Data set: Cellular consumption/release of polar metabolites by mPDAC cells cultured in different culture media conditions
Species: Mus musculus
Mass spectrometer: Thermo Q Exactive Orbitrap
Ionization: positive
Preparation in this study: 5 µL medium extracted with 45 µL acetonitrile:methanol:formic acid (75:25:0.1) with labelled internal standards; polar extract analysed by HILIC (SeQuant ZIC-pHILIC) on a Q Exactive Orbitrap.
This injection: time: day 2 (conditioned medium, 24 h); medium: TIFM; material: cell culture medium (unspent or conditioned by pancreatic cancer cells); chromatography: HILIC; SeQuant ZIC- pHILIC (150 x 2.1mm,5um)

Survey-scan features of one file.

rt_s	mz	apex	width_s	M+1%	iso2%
770	262.064	4.0e4	11	-	-
770	418.950	3.9e4	7	-	-
771	234.078	8.9e5	10	8	-
771	306.182	7.8e4	90	-	-
771	250.052	5.7e4	7	-	-
771	429.026	5.3e4	13	-	-
771	202.108	5.0e4	78	-	-
771	299.995	4.5e4	11	-	-
771	419.317	4.1e4	60	-	-
771	216.067	4.0e4	10	-	-
771	284.198	3.9e4	14	-	-
772	424.005	1.2e5	7	-	-
772	138.108	8.0e4	10	-	-
772	383.219	6.5e4	44	-	-
772	168.069	4.6e4	29	-	-
772	253.047	4.4e4	14	-	-
772	159.564	4.4e4	7	-	-
772	212.165	4.1e4	94	-	-
773	299.055	8.1e4	18	-	-
773	139.051	6.2e4	75	-	-
773	268.105	5.8e4	13	-	-
773	187.108	5.2e4	54	-	-
773	159.446	4.0e4	17	-	-
773	228.233	3.9e4	8	-	-
775	370.235	5.2e4	6	-	-
775	169.098	4.2e4	63	-	-
775	190.958	4.1e4	83	-	-
776	236.999	5.2e5	20	-	-
776	258.981	1.2e5	18	-	-
776	310.311	1.1e5	209	-	-
776	215.095	7.4e4	47	-	-
776	116.066	7.2e4	12	-	-
776	347.107	7.0e4	8	-	-
776	180.102	7.0e4	25	-	-
776	278.026	6.7e4	15	-	-
776	369.077	5.4e4	7	-	-
776	136.097	5.1e4	34	-	-
776	192.160	4.7e4	11	-	-
776	252.973	4.5e4	8	-	-
776	221.018	4.4e4	17	-	-
